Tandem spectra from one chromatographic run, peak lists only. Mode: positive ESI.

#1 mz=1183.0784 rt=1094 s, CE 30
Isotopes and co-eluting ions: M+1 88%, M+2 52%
178.014  95
205.098  95
638.334  100

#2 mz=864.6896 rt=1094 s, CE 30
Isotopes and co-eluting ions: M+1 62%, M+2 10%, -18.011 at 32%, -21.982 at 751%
96.077  5
184.073  10
410.086  1
458.005  2
548.974  1
864.689  100

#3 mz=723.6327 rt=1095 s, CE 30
102.128  100
125.939  12
211.261  12
249.115  12
263.942  13

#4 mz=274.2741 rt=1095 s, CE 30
62.531  13
233.374  13
274.273  100

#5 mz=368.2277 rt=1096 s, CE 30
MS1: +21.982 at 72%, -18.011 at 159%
119.389  89
139.863  99
149.613  88
284.366  100

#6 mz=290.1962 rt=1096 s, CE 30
50.994  42
73.990  30
94.093  36
169.086  100
171.972  37
187.978  46
227.129  37

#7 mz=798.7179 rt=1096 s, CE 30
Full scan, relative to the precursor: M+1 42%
113.846  34
137.085  32
184.073  100
307.770  30
435.809  34

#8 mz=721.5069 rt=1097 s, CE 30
130.019  87
306.094  100
565.856  91

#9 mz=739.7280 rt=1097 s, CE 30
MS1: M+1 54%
88.112  100
118.122  1
250.253  2

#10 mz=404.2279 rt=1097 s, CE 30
59.060  15
67.132  14
88.112  100
89.455  18
93.584  14
236.403  15

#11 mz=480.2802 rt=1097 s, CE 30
88.112  100
89.115  17
102.035  12
145.689  13

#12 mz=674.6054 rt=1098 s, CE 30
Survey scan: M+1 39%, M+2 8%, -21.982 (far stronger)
74.956  6
674.606  100

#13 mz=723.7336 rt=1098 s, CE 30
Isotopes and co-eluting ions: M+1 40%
102.127  100
241.257  9
248.917  9
250.255  10

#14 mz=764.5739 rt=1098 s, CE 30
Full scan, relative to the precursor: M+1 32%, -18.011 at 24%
88.112  5
102.128  100
113.106  4
719.517  6

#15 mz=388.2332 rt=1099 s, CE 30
54.312  12
88.112  100
101.318  15
133.356  18
281.680  13

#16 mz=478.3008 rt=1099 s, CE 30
59.061  2
88.112  100
142.000  2
169.086  3
273.227  2
374.973  2

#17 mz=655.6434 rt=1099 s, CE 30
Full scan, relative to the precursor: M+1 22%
239.257  12
250.253  45
251.257  45
252.261  22
268.263  30
269.267  25
286.273  28
287.277  24
619.619  22
637.630  100

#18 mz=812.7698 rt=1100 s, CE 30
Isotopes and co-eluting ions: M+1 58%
88.112  100
184.074  9
570.618  4

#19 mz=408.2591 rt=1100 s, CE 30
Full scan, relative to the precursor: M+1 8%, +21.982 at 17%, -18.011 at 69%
101.060  100
105.007  78
164.962  94
210.984  90

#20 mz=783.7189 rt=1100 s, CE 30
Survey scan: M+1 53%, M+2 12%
87.327  51
88.481  62
98.095  56
133.282  54
141.497  54
184.074  100

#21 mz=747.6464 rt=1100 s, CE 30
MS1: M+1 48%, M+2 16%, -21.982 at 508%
83.072  5
133.086  2
163.882  1
184.074  2
417.505  2
473.915  2
665.203  2
687.633  4
747.647  100

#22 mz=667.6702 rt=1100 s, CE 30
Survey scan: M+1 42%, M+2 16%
250.255  100
268.264  62
269.270  90
327.380  61
409.332  71

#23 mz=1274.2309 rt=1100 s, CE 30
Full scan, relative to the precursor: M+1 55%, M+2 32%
144.962  76
412.943  87
540.215  83
1173.826  100

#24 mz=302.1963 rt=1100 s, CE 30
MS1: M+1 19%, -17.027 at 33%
59.903  100
137.925  96
289.702  96

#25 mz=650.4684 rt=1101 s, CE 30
266.249  5
349.228  5
650.471  100

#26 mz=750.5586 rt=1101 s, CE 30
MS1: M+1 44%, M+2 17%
88.112  100
97.065  3
150.055  3
162.873  4
211.006  3
293.812  3
448.343  4
501.187  3
705.501  6

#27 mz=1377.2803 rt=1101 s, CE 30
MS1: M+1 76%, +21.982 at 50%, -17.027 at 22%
184.074  100
383.932  59

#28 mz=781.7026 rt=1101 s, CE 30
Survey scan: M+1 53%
118.123  100
126.687  43
147.807  42
184.074  67
231.947  45
241.638  46

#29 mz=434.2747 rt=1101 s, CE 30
51.255  17
66.493  19
74.096  25
88.112  100
139.064  21

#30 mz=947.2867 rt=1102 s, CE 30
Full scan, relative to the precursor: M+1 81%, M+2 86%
105.137  98
325.792  100
328.362  98
870.735  99

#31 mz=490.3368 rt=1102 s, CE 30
59.060  23
88.112  100
112.042  15
289.334  15

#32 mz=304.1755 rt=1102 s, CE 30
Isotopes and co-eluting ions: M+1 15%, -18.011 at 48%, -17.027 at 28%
50.483  100
72.430  85
75.212  89
147.589  84
209.979  93

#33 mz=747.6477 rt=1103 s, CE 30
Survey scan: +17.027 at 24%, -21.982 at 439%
82.148  8
88.112  100
96.157  10
96.414  7
99.529  8
124.414  8
141.730  7
354.583  9
583.324  10

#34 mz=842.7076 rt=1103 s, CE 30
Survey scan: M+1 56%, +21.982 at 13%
184.074  37
238.253  19
239.258  11
250.253  100
250.284  8
251.256  69
252.260  13
634.640  7
645.640  12
646.638  27

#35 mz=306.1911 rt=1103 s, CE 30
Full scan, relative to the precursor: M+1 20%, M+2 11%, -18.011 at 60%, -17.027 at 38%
82.624  81
113.060  100
223.504  76
260.671  86

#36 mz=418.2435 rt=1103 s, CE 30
51.513  20
62.615  18
74.096  21
88.112  100
104.237  27
330.486  22

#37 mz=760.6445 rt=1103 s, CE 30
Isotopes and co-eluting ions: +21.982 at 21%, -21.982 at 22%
85.901  86
89.059  100
133.087  85
184.074  98
521.998  81

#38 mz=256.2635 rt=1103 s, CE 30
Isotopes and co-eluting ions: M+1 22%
53.915  14
232.111  12
256.264  100

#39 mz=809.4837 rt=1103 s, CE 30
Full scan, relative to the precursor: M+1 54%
88.112  100
140.915  20
162.157  18
184.074  51

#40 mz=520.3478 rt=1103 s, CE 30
59.060  42
79.891  27
88.112  100
89.644  22
115.290  28
147.699  25
311.642  28
332.586  29

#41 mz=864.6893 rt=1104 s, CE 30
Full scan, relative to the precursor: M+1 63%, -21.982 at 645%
96.077  6
184.073  3
220.806  1
450.291  1
864.689  100

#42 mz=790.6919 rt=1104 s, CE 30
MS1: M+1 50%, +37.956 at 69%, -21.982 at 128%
88.112  94
175.905  21
184.073  100
247.313  20

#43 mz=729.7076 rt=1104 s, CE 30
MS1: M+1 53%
86.453  52
117.255  57
225.324  52
339.288  100
429.659  51
597.313  54

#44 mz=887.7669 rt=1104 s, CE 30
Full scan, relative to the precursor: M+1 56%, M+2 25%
184.074  26
194.992  21
250.253  100
312.941  21
644.644  25

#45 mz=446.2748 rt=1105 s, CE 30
73.620  23
88.112  100
90.799  21
102.128  40
129.314  22
173.076  20
201.296  22
211.338  21

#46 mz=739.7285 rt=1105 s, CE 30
79.889  53
88.112  100
88.626  51
335.836  55
402.614  59

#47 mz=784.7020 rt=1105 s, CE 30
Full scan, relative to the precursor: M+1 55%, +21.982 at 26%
98.484  37
99.185  42
113.060  100
173.082  46
184.074  89
266.474  38

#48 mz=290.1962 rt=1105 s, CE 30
120.954  44
127.076  52
140.137  46
169.086  100

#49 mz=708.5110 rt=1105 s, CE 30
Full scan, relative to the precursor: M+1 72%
184.978  14
210.793  14
495.264  95
551.330  100
607.392  96
663.453  53

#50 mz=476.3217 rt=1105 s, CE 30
59.060  51
63.006  35
88.112  100
102.127  65
219.090  36
387.195  34
448.907  37

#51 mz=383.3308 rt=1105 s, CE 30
52.295  23
61.766  20
102.128  25
113.339  19
128.237  22
193.305  25
277.236  22
383.331  100

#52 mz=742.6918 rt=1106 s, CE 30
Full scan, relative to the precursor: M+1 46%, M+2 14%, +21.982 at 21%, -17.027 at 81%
85.064  12
88.112  13
113.059  100
173.081  47

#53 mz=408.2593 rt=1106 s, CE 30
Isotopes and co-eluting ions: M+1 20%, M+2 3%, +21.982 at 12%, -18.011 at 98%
60.680  69
97.065  100
97.268  92
113.060  80
195.389  75
359.733  80

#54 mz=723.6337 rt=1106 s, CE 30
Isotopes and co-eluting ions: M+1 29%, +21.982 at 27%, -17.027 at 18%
97.978  100
227.273  96
229.895  91
274.150  87
337.386  89

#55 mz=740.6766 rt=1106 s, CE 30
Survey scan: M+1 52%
113.059  100
184.072  66
281.689  53
292.217  59

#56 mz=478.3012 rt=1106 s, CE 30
88.112  100
112.779  2
342.047  2

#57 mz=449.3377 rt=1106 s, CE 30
59.060  100
68.814  11
71.314  11
88.112  42
125.583  13

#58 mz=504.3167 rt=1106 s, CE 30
59.060  29
88.112  100
102.128  28
422.400  23

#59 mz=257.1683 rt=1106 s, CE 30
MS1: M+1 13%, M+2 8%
91.123  14
153.977  14
257.167  100

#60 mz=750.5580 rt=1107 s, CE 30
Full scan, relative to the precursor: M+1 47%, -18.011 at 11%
88.112  100
343.408  3
549.095  3
678.420  3
750.568  7

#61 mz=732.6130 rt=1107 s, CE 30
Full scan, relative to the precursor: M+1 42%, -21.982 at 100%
83.085  40
89.060  75
121.101  59
124.914  35
133.086  55
163.149  59
419.314  52
437.363  100
591.547  47
613.525  69

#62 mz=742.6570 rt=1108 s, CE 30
107.109  34
113.060  100
173.081  46
351.099  32
369.313  34
374.039  35
430.952  42

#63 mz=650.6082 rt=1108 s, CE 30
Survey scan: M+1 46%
81.019  36
102.127  43
166.031  33
266.248  100
389.687  32

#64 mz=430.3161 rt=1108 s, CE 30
88.112  100
102.128  26
154.568  20
156.108  24
191.596  22

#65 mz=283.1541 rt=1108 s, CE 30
59.106  98
67.054  95
73.243  100
204.259  88
211.561  97

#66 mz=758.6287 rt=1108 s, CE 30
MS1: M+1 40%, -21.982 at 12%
81.070  47
88.148  44
127.862  46
184.073  100

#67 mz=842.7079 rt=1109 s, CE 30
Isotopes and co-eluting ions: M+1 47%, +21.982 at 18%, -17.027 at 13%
114.861  28
184.073  51
238.253  38
250.254  100
478.420  31
644.632  32

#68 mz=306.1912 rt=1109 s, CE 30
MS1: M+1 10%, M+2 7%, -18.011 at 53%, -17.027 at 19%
68.925  100
74.011  79
134.944  76
270.153  88

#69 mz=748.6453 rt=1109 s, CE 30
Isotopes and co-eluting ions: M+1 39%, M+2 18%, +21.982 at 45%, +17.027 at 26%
79.639  93
84.117  100
157.906  99

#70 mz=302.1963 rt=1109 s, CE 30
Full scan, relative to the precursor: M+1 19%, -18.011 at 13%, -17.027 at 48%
51.748  84
62.891  88
65.340  79
113.800  100
134.762  99
229.454  87

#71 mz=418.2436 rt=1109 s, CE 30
59.061  32
74.096  41
88.112  100
102.128  50
314.858  30
351.807  34

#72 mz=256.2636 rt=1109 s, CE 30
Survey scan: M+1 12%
66.439  15
75.671  14
194.009  14
256.264  100

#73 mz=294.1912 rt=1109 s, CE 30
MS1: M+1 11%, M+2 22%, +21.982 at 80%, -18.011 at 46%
54.909  100
55.669  97
56.249  99
117.214  97

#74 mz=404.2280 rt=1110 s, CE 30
86.916  20
88.112  100
97.065  20
394.956  22

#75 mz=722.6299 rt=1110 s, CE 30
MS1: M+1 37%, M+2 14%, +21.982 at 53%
275.149  86
281.758  88
574.292  91
684.496  100

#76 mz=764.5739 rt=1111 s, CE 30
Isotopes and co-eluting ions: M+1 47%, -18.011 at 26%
88.112  5
102.127  100
142.568  3

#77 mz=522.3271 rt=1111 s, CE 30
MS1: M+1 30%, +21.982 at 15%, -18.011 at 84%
79.878  31
88.112  100
101.061  34
148.962  33

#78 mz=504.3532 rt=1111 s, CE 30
59.060  53
63.989  23
88.112  100
102.128  67

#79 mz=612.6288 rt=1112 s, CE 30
76.076  88
88.112  100
240.994  81
520.939  95

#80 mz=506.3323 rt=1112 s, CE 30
59.061  26
88.112  100
102.128  22
208.049  17

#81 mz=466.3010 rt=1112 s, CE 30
88.112  100

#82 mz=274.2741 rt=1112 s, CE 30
141.906  14
193.122  21
239.129  17
258.026  13
274.274  100

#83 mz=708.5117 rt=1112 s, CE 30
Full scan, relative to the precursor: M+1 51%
95.086  23
110.100  27
469.820  21
495.267  100
551.329  77
561.493  25
607.395  43
680.835  25

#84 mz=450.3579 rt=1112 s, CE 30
59.060  46
60.081  24
80.933  15
88.112  100

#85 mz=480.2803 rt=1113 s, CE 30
88.112  100
89.115  21
154.943  12
278.082  11
289.889  11
325.952  12
351.889  10

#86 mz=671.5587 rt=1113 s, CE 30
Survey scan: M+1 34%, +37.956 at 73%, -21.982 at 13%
132.133  31
183.885  33
303.379  30
382.853  30
671.564  100

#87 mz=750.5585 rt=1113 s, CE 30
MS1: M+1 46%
88.112  100
90.996  2
164.899  2
219.200  2
260.207  2

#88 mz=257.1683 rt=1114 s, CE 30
88.112  17
257.167  100

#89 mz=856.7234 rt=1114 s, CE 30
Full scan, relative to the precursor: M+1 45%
93.951  100
117.235  80
121.375  84
154.563  99
181.644  80
184.074  100
195.386  94
266.959  83

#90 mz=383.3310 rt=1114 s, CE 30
88.112  46
92.106  26
276.139  32
277.876  29
296.999  29
383.331  100

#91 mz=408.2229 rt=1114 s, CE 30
53.930  76
75.919  68
88.112  100
195.124  90

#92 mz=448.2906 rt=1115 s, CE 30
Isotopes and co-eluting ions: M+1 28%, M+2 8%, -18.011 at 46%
53.483  10
59.239  9
70.172  9
88.112  100
273.330  9
413.840  10

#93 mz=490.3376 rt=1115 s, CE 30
55.146  17
59.060  24
63.529  18
88.112  100
99.249  16
102.127  19

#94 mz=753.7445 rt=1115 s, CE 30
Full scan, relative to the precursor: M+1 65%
86.886  5
88.112  100
184.074  7
222.217  5
226.004  5

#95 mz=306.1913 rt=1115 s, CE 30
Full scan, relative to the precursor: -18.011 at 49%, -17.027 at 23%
67.584  90
97.327  77
99.004  93
109.857  100
131.769  87

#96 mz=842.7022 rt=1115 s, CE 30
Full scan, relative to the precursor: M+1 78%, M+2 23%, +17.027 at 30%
102.128  100
134.960  23
184.073  41
185.951  20
245.748  19
256.138  18
427.787  24
691.751  22
761.628  30

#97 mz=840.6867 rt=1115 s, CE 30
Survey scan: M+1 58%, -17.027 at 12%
102.128  100
106.018  6
135.940  5
138.139  6
148.812  6
184.073  8
197.082  6
198.855  6
250.254  16
251.257  7

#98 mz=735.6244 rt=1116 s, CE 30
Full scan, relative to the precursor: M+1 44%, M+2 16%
93.612  82
229.207  75
237.455  80
281.170  75
438.452  100

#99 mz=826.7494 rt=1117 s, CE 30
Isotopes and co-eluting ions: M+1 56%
88.112  100
184.073  3
223.778  2
250.253  6
284.735  1
291.132  1
309.837  2
359.787  1
509.623  1
815.495  1

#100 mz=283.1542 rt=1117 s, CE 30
100.984  80
173.480  95
275.467  90
276.873  100

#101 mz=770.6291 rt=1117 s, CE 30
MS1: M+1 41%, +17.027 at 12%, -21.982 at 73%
103.786  40
140.359  43
241.944  44
277.815  38
505.422  100

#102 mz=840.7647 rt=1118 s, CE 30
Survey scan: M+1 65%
102.127  100
112.080  4
184.074  5
204.958  4
238.255  6
250.252  24
251.256  23
252.262  6
382.223  4
660.654  6

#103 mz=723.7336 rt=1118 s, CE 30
88.112  100
325.969  26

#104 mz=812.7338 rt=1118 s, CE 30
184.074  92
189.161  40
197.080  100
658.651  43

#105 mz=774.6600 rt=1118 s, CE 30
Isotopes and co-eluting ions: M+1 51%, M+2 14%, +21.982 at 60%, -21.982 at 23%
143.912  28
184.073  100
205.647  27

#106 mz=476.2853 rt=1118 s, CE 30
59.060  63
88.112  100
102.128  63
123.081  38
363.388  36

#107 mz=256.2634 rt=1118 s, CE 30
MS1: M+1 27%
194.009  15
238.495  13
256.263  100

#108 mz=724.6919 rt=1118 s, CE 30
88.112  100
114.620  56
221.897  52
390.173  53

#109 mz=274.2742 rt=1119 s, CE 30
54.358  13
84.848  18
93.468  14
168.320  16
211.137  13
274.274  100

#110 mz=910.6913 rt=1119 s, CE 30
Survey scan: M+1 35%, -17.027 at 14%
163.878  85
167.172  89
234.746  79
421.358  83
437.376  80
534.772  94
603.868  76
665.232  82
771.084  100
807.392  84

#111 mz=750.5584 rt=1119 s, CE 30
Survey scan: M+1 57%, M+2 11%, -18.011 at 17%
88.112  100
89.852  3
97.305  4
123.888  3

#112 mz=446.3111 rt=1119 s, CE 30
59.061  21
88.112  100
102.128  19
113.977  17

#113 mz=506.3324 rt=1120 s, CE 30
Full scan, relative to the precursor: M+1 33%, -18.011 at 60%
85.063  17
88.112  100
90.031  17
199.109  15
203.170  16
287.183  21

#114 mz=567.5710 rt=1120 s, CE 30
64.616  91
86.389  83
102.127  92
138.085  91
194.855  80
366.516  93
393.599  100
451.601  92

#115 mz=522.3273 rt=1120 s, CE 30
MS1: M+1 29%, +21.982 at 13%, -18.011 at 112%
62.005  28
88.112  100
102.128  49
311.388  30

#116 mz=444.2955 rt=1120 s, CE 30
88.004  25
88.112  100
102.128  39
337.247  22

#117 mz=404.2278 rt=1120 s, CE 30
71.442  20
74.184  17
88.112  100
102.127  20
153.321  17

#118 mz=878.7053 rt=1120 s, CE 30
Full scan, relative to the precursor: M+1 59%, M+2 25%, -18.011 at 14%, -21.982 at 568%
133.100  3
184.073  5
737.650  4
878.705  100

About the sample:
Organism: Caenorhabditis elegans
MS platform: Thermo Orbitrap ID-X Tribrid
Genotype: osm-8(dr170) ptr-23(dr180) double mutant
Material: whole worms (day 1 adults)
Method: positive mode lipidomics, C18
Medium: NGM plates with OP50, 51 mM NaCl
Time: day 1 adult
Sample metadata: sample source: C.Elegans tissue
Data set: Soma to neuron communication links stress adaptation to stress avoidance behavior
